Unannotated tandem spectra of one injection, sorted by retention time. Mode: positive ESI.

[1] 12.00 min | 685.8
(685.4 100)
(683.4 16)
(227.0 12)
(430.9 10)
(494.6 8)
(362.9 8)
(353.8 7)
(201.0 7)
(135.0 6)
(312.8 6)

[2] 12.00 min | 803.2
(226.9 100)
(430.9 32)
(362.9 26)
(498.9 24)
(159.0 16)
(605.9 12)
(566.9 11)
(770.9 10)
(799.6 10)
(458.4 9)

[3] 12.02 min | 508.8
(508.6 100)
(506.6 7)
(505.3 7)
(256.3 7)
(439.1 6)
(324.9 5)
(245.8 5)
(147.5 5)
(341.0 5)
(340.4 5)

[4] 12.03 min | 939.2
(227.0 100)
(430.9 29)
(159.0 22)
(936.6 18)
(362.9 16)
(770.8 15)
(228.0 14)
(566.9 13)
(634.9 12)
(813.5 12)

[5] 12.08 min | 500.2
(226.9 100)
(362.9 27)
(159.0 21)
(497.6 16)
(496.6 11)
(500.5 10)
(227.9 8)
(99.3 6)
(388.8 6)
(294.9 5)

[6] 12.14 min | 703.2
(430.9 100)
(226.9 80)
(159.0 57)
(362.9 48)
(498.9 33)
(566.9 19)
(703.5 16)
(699.5 13)
(700.0 12)
(294.9 12)

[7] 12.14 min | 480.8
(480.5 100)
(278.1 9)
(371.2 8)
(226.3 8)
(258.3 8)
(226.9 8)
(478.3 8)
(478.5 8)
(277.2 7)
(69.2 7)

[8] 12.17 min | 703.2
(430.9 100)
(227.0 84)
(703.5 55)
(159.0 31)
(566.9 20)
(362.9 19)
(498.9 14)
(699.5 13)
(363.9 13)
(229.0 11)

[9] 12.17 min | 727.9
(727.5 100)
(728.0 47)
(685.4 34)
(686.4 14)
(266.7 7)
(226.9 6)
(660.8 6)
(262.2 5)
(190.1 5)
(216.9 5)

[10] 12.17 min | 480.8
(480.5 100)
(159.0 10)
(480.6 9)
(131.0 7)
(211.2 7)
(228.3 6)
(446.8 6)
(256.3 6)
(227.0 6)
(371.2 6)

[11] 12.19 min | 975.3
(226.9 100)
(362.9 42)
(702.9 34)
(294.9 34)
(838.8 27)
(430.9 23)
(159.0 19)
(466.5 15)
(212.8 15)
(498.9 15)

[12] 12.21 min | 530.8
(530.5 100)
(226.9 18)
(159.0 10)
(362.9 9)
(528.5 6)
(189.1 5)
(383.1 5)
(265.8 5)
(468.2 5)
(114.2 5)

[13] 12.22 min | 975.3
(226.9 100)
(702.9 33)
(430.9 29)
(838.8 25)
(159.0 24)
(466.5 23)
(362.9 23)
(839.8 17)
(294.9 16)
(467.5 16)

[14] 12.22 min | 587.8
(587.5 100)
(541.4 11)
(584.4 11)
(416.4 11)
(585.3 11)
(228.0 11)
(516.3 11)
(585.9 11)
(466.5 10)
(533.4 10)

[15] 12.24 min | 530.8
(530.5 100)
(226.9 20)
(159.0 8)
(228.0 5)
(530.4 4)
(294.9 4)
(257.0 3)
(362.9 3)
(530.9 3)
(265.3 2)

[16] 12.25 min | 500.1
(226.9 100)
(497.6 21)
(159.0 19)
(362.9 12)
(496.6 11)
(500.5 11)
(294.9 7)
(363.9 7)
(398.2 6)
(497.3 6)

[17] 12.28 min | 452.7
(452.5 100)
(352.8 9)
(452.5 8)
(369.0 7)
(261.0 7)
(436.3 7)
(452.8 7)
(166.1 7)
(336.9 6)
(135.0 6)

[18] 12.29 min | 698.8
(226.9 100)
(430.9 40)
(362.9 27)
(698.5 27)
(566.9 27)
(699.0 15)
(159.0 14)
(498.9 13)
(696.7 13)
(456.8 9)

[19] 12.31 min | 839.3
(226.9 100)
(566.9 55)
(702.9 55)
(634.9 28)
(362.9 24)
(159.0 19)
(770.9 17)
(430.9 17)
(498.9 14)
(294.9 11)

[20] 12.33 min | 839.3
(226.9 100)
(566.9 79)
(702.9 55)
(634.9 45)
(430.9 37)
(362.9 36)
(498.9 33)
(770.8 27)
(499.9 22)
(839.6 17)

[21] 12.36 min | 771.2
(226.9 100)
(498.9 65)
(430.9 53)
(566.9 38)
(362.9 28)
(634.9 25)
(159.0 23)
(771.5 17)
(702.9 13)
(431.9 12)

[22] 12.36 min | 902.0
(226.9 100)
(591.3 95)
(883.5 56)
(531.2 39)
(362.9 38)
(851.5 30)
(884.5 29)
(430.9 27)
(885.5 27)
(634.9 26)

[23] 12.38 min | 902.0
(226.9 100)
(591.3 43)
(362.9 40)
(823.5 35)
(883.5 32)
(634.9 30)
(884.5 30)
(851.5 28)
(625.3 27)
(592.3 24)

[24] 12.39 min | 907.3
(226.9 100)
(634.9 42)
(702.9 34)
(903.6 30)
(592.3 30)
(770.8 25)
(498.9 22)
(904.6 21)
(362.9 21)
(294.9 19)

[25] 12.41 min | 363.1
(226.9 100)
(159.0 62)
(228.0 7)
(361.2 7)
(229.0 5)
(361.2 5)
(101.4 5)
(160.0 5)
(217.0 4)
(363.2 4)

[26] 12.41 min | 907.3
(226.9 100)
(362.9 26)
(634.9 24)
(591.3 23)
(159.0 23)
(498.9 19)
(904.6 17)
(531.2 15)
(903.6 14)
(430.9 14)

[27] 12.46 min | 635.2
(362.9 100)
(226.9 98)
(430.9 72)
(159.0 70)
(633.4 30)
(498.9 27)
(363.9 21)
(499.9 18)
(91.0 13)
(598.9 11)

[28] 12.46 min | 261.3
(261.1 100)
(259.1 8)
(259.2 8)
(261.2 7)
(261.0 7)
(203.7 7)
(259.1 6)
(259.3 6)
(219.2 6)
(140.1 6)

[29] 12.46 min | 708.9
(495.3 100)
(708.5 53)
(663.5 31)
(551.3 21)
(664.5 21)
(496.3 19)
(551.4 19)
(575.1 17)
(705.5 16)
(466.5 15)

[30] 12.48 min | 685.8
(685.4 100)
(227.0 1)
(683.4 1)
(362.9 1)

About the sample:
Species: Cyanobacteria
Acquired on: maXis
Preparation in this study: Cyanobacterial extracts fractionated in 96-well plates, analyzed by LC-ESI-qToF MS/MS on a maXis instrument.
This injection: method: LC-ESI-qToF MS/MS, maXis
Data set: Cyanobacteria
